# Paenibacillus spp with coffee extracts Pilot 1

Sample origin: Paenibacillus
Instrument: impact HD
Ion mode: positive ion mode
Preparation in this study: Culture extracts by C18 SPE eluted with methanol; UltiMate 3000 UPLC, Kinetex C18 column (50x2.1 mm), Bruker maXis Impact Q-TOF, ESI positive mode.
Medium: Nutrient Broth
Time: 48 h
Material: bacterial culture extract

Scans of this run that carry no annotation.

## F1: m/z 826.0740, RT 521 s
686.4449 = 217; 787.0418 = 121; 822.6083 = 118; 823.0594 = 156; 823.3033 = 292; 823.5604 = 342; 823.8010 = 238; 824.0535 = 135; 824.2897 = 128; 826.0745 = 999.

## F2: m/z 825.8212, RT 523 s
686.4407 = 367; 786.7800 = 99; 822.6191 = 111; 823.0524 = 147; 823.3096 = 298; 823.5676 = 256; 823.8071 = 204; 824.0545 = 189; 824.3009 = 109; 825.8207 = 999.

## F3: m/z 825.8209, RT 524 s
686.4412 = 309; 786.5354 = 90; 787.0331 = 107; 822.5714 = 89; 823.0561 = 172; 823.3110 = 214; 823.5574 = 511; 823.8047 = 268; 824.0500 = 122; 825.8213 = 999.

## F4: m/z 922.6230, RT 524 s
899.6251 = 428; 899.9610 = 516; 900.2949 = 350; 900.6288 = 241; 900.9627 = 89; 918.9717 = 541; 919.3071 = 999; 919.6414 = 714; 919.9734 = 432; 920.3113 = 224.

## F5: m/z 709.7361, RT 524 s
551.3252 = 257; 663.4574 = 256; 694.9731 = 656; 695.2249 = 616; 695.4759 = 554; 695.7271 = 427; 706.2342 = 868; 706.4816 = 847; 706.7354 = 613; 709.7348 = 999.

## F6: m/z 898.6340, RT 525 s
467.3065 = 228; 525.3489 = 208; 583.3890 = 224; 840.3306 = 402; 840.5795 = 342; 840.8275 = 254; 854.8459 = 330; 855.0958 = 278; 855.3384 = 262; 898.6270 = 999.

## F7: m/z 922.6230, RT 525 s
899.6243 = 489; 899.9595 = 598; 900.2922 = 405; 900.6288 = 217; 900.9623 = 101; 918.9714 = 680; 919.3068 = 999; 919.6409 = 882; 919.9739 = 500; 920.3093 = 256.

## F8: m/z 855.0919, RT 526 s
840.0791 = 282; 840.3306 = 661; 840.5806 = 710; 840.8336 = 490; 841.0851 = 322; 851.3369 = 321; 851.5908 = 622; 851.8394 = 396; 852.0867 = 243; 855.0948 = 999.

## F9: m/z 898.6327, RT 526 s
525.3456 = 308; 583.3841 = 293; 840.3333 = 375; 840.5831 = 305; 854.5977 = 312; 854.8400 = 513; 855.0920 = 633; 855.3475 = 431; 855.5882 = 338; 898.6265 = 999.

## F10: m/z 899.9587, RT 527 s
409.2576 = 25; 612.4116 = 24; 840.3397 = 25; 840.5802 = 27; 854.8419 = 31; 855.0930 = 29; 855.3393 = 26; 898.1228 = 54; 898.3712 = 118; 899.9583 = 999.

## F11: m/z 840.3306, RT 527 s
686.4403 = 95; 825.5686 = 104; 825.8210 = 232; 826.0727 = 134; 826.3169 = 164; 826.8201 = 62; 837.8189 = 96; 838.0684 = 91; 838.3209 = 77; 840.3287 = 999.

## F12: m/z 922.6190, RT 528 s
899.6231 = 332; 899.9585 = 484; 900.2924 = 402; 900.6265 = 208; 900.9606 = 90; 918.9715 = 541; 919.3047 = 999; 919.6406 = 792; 919.9750 = 447; 920.3079 = 191.

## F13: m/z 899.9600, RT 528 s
467.3016 = 25; 496.3255 = 24; 840.3353 = 39; 854.5886 = 28; 854.8452 = 29; 855.0911 = 28; 855.3393 = 24; 898.1215 = 43; 898.3746 = 93; 899.9594 = 999.

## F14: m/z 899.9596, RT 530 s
496.3271 = 26; 840.3298 = 30; 840.5847 = 29; 840.8354 = 22; 854.5898 = 23; 854.8458 = 35; 855.0922 = 31; 898.1249 = 38; 898.3718 = 104; 899.9580 = 999.

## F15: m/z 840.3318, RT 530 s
686.4443 = 82; 825.5708 = 137; 825.8185 = 182; 826.0714 = 211; 826.3187 = 187; 826.5659 = 87; 837.8198 = 104; 838.0684 = 172; 838.5575 = 88; 840.3326 = 999.

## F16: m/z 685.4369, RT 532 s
685.4368 = 999.

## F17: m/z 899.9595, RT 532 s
525.3448 = 36; 840.5825 = 25; 854.5967 = 26; 854.8418 = 49; 855.0934 = 48; 855.3408 = 32; 855.5852 = 25; 898.1254 = 34; 898.3760 = 141; 899.9589 = 999.

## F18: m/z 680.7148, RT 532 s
172.9577 = 24; 380.2379 = 24; 447.2834 = 26; 467.2992 = 32; 495.2639 = 50; 525.3447 = 48; 551.3277 = 46; 607.3855 = 38; 608.3913 = 31; 680.7144 = 999.

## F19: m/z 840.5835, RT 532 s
825.5677 = 123; 825.8240 = 172; 826.0704 = 208; 826.3301 = 142; 826.5757 = 89; 837.5701 = 100; 837.8207 = 73; 838.0700 = 75; 838.5546 = 64; 840.5831 = 999.

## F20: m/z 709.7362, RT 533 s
694.9740 = 342; 695.2268 = 523; 695.4755 = 356; 695.7274 = 212; 706.2307 = 771; 706.4810 = 733; 706.7333 = 349; 706.9807 = 185; 707.2338 = 194; 709.7354 = 999.

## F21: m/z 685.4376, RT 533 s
685.4371 = 999.

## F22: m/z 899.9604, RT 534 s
496.3245 = 23; 840.5836 = 23; 854.8479 = 41; 855.0922 = 45; 855.3419 = 26; 855.6006 = 26; 856.0872 = 24; 898.1209 = 41; 898.3729 = 113; 899.9616 = 999.

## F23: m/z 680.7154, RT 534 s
172.9591 = 30; 409.2582 = 37; 495.2607 = 36; 519.2538 = 31; 551.3276 = 54; 607.3889 = 48; 663.4507 = 46; 677.2611 = 27; 677.4493 = 32; 680.7145 = 999.

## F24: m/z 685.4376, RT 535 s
104.9638 = 5; 519.2576 = 7; 685.4365 = 999.

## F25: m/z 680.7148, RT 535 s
104.9631 = 34; 186.9747 = 36; 495.2627 = 56; 525.3482 = 38; 551.3221 = 60; 554.3694 = 31; 607.3912 = 36; 663.4525 = 29; 677.4908 = 28; 680.7133 = 999.

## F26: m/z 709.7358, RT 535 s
663.4515 = 142; 694.9713 = 427; 695.2252 = 520; 695.4774 = 487; 695.7272 = 253; 706.2328 = 668; 706.4821 = 704; 706.7329 = 384; 706.9828 = 238; 709.7345 = 999.

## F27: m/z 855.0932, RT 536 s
840.0782 = 408; 840.3296 = 839; 840.5818 = 627; 840.8344 = 740; 841.0840 = 317; 841.3369 = 205; 851.3365 = 392; 851.5898 = 514; 851.8417 = 363; 855.0920 = 999.

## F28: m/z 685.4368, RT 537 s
685.4354 = 999.

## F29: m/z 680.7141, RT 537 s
389.2449 = 36; 438.2752 = 30; 467.3040 = 30; 496.3297 = 34; 551.3271 = 41; 552.3329 = 32; 554.3682 = 35; 607.3879 = 44; 663.4540 = 38; 680.7131 = 999.

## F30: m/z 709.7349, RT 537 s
663.4570 = 121; 694.9741 = 424; 695.2217 = 526; 695.4734 = 467; 695.7233 = 288; 706.2297 = 678; 706.4810 = 550; 706.7332 = 445; 706.9767 = 187; 709.7347 = 999.

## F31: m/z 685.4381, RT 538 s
519.2617 = 6; 685.4370 = 999.

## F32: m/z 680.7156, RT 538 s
228.9654 = 33; 380.2347 = 35; 409.2587 = 31; 495.2570 = 34; 551.3288 = 50; 607.3965 = 58; 663.4505 = 29; 664.4653 = 26; 677.3684 = 26; 680.7171 = 999.

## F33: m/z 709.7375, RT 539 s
694.9706 = 318; 695.2267 = 541; 695.4757 = 366; 695.7285 = 191; 705.9797 = 126; 706.2320 = 562; 706.4849 = 600; 706.7338 = 406; 706.9804 = 203; 709.7344 = 999.

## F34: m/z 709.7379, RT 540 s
694.9761 = 237; 695.2289 = 453; 695.4783 = 348; 695.7261 = 188; 705.9794 = 106; 706.2330 = 528; 706.4849 = 493; 706.7343 = 323; 706.9888 = 172; 709.7368 = 999.

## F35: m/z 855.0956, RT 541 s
834.3071 = 199; 840.0827 = 361; 840.3339 = 783; 840.5828 = 716; 840.8321 = 529; 841.0861 = 303; 851.3389 = 608; 851.5898 = 353; 851.8465 = 326; 855.0951 = 999.

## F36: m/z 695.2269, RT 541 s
172.9586 = 23; 409.2542 = 25; 467.3062 = 32; 554.3726 = 24; 680.4666 = 110; 680.7149 = 159; 680.9661 = 134; 681.2194 = 60; 691.7220 = 34; 695.2252 = 999.

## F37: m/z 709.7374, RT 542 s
694.9738 = 396; 695.2283 = 561; 695.4757 = 390; 695.7267 = 230; 705.9794 = 159; 706.2330 = 551; 706.4858 = 565; 706.7348 = 325; 706.9868 = 212; 709.7367 = 999.

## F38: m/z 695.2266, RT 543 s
409.2622 = 20; 467.3024 = 24; 496.3265 = 19; 583.8893 = 20; 680.4659 = 79; 680.7144 = 158; 680.9645 = 107; 681.2139 = 59; 681.4647 = 20; 695.2254 = 999.

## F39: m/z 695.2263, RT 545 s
409.2611 = 20; 438.7802 = 18; 467.3056 = 17; 554.3722 = 18; 680.4646 = 101; 680.7150 = 154; 680.9676 = 97; 681.2185 = 60; 681.4742 = 16; 695.2253 = 999.

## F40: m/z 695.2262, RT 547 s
240.9514 = 18; 409.2582 = 20; 496.3312 = 19; 525.3484 = 29; 680.4635 = 56; 680.7126 = 96; 680.9682 = 89; 681.2134 = 39; 681.4656 = 23; 695.2260 = 999.

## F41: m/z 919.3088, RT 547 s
898.3837 = 34; 898.6224 = 37; 898.8731 = 60; 899.1216 = 44; 899.6266 = 186; 899.9581 = 229; 900.2923 = 181; 900.6305 = 88; 900.9570 = 35; 919.3068 = 999.

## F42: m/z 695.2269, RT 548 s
447.2900 = 14; 467.3073 = 21; 525.3453 = 17; 680.4659 = 56; 680.7158 = 97; 680.9678 = 73; 681.2148 = 40; 681.4630 = 14; 692.4695 = 14; 695.2261 = 999.

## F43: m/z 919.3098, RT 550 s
840.8415 = 27; 898.6249 = 42; 898.8798 = 71; 899.6234 = 121; 899.9604 = 177; 900.2997 = 161; 900.6400 = 81; 900.9591 = 36; 916.1022 = 33; 919.3087 = 999.

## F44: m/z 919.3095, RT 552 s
898.3732 = 32; 898.8661 = 26; 899.1298 = 33; 899.6279 = 110; 899.9609 = 143; 900.2994 = 125; 900.6326 = 57; 900.9671 = 34; 916.1035 = 40; 919.3082 = 999.

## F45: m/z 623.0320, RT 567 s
331.9429 = 138; 393.9645 = 217; 413.9713 = 169; 415.9672 = 118; 455.9824 = 229; 475.9903 = 215; 477.9854 = 353; 540.0032 = 999; 558.0149 = 264; 623.0316 = 725.

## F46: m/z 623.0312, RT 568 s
331.9446 = 179; 393.9648 = 290; 413.9703 = 162; 415.9645 = 162; 455.9832 = 226; 475.9891 = 264; 477.9863 = 420; 540.0037 = 999; 558.0165 = 353; 623.0312 = 713.

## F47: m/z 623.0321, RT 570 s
331.9423 = 131; 393.9629 = 253; 413.9695 = 160; 415.9661 = 132; 455.9831 = 214; 475.9896 = 226; 477.9849 = 387; 540.0039 = 999; 558.0143 = 343; 623.0309 = 780.

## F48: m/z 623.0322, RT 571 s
331.9442 = 118; 393.9633 = 239; 413.9710 = 150; 415.9652 = 132; 455.9834 = 196; 475.9908 = 205; 477.9848 = 364; 540.0037 = 999; 558.0148 = 300; 623.0317 = 765.

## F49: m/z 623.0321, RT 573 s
331.9438 = 135; 393.9632 = 219; 413.9702 = 133; 415.9653 = 135; 455.9827 = 195; 475.9886 = 227; 477.9854 = 416; 540.0039 = 999; 558.0139 = 330; 623.0319 = 752.

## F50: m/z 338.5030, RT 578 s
84.0492 = 290; 98.9460 = 300; 110.0438 = 999; 120.0532 = 205; 129.0768 = 260; 147.0894 = 273; 244.1491 = 445; 256.9500 = 278; 274.9618 = 429; 292.9729 = 476.

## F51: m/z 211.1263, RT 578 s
70.0311 = 440; 86.0647 = 243; 90.8734 = 201; 93.0156 = 263; 98.0305 = 419; 110.0431 = 999; 138.1034 = 396; 154.0524 = 475; 183.1279 = 196; 211.1261 = 283.

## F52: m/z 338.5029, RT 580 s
70.0314 = 278; 84.0494 = 223; 98.9461 = 221; 110.0440 = 999; 129.0769 = 271; 147.0890 = 250; 244.1505 = 485; 256.9496 = 238; 274.9605 = 237; 292.9737 = 458.

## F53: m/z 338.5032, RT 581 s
70.0318 = 246; 84.0498 = 272; 98.9459 = 249; 110.0438 = 999; 129.0764 = 370; 147.0889 = 218; 244.1502 = 553; 256.9501 = 181; 274.9608 = 252; 292.9733 = 612.

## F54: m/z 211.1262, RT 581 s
70.0314 = 294; 83.0286 = 161; 93.0147 = 148; 98.0299 = 222; 110.0436 = 999; 138.1030 = 358; 154.0520 = 310; 156.0539 = 145; 183.1295 = 133; 211.1263 = 209.

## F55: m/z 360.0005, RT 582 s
84.0505 = 173; 98.9452 = 124; 110.0431 = 308; 120.0537 = 105; 129.0774 = 159; 252.9556 = 162; 256.9509 = 309; 274.9633 = 478; 292.9726 = 999; 317.0468 = 109.

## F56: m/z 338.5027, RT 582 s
70.0315 = 284; 84.0490 = 195; 98.9458 = 257; 110.0438 = 999; 129.0770 = 341; 147.0890 = 270; 244.1504 = 465; 256.9509 = 191; 274.9615 = 270; 292.9745 = 548.

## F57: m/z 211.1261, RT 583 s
70.0316 = 317; 83.0284 = 152; 93.0155 = 201; 98.0303 = 269; 110.0436 = 999; 114.0644 = 111; 138.1028 = 221; 154.0511 = 227; 162.0811 = 119; 211.1281 = 167.

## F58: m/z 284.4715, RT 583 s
70.0315 = 138; 110.0435 = 999; 115.0596 = 85; 156.0540 = 433; 162.0799 = 90; 169.0778 = 136; 207.1065 = 93; 211.1010 = 621; 228.1299 = 135; 235.1029 = 297.

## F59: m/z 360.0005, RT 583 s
84.0511 = 159; 98.9465 = 303; 110.0434 = 447; 129.0762 = 210; 211.1321 = 90; 252.9573 = 152; 256.9484 = 358; 274.9623 = 639; 292.9733 = 999; 317.0460 = 141.

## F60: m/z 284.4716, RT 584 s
70.0315 = 164; 110.0435 = 999; 152.0470 = 120; 156.0539 = 475; 185.0839 = 137; 207.1056 = 123; 211.1007 = 708; 228.1291 = 169; 235.1034 = 299; 253.1151 = 116.
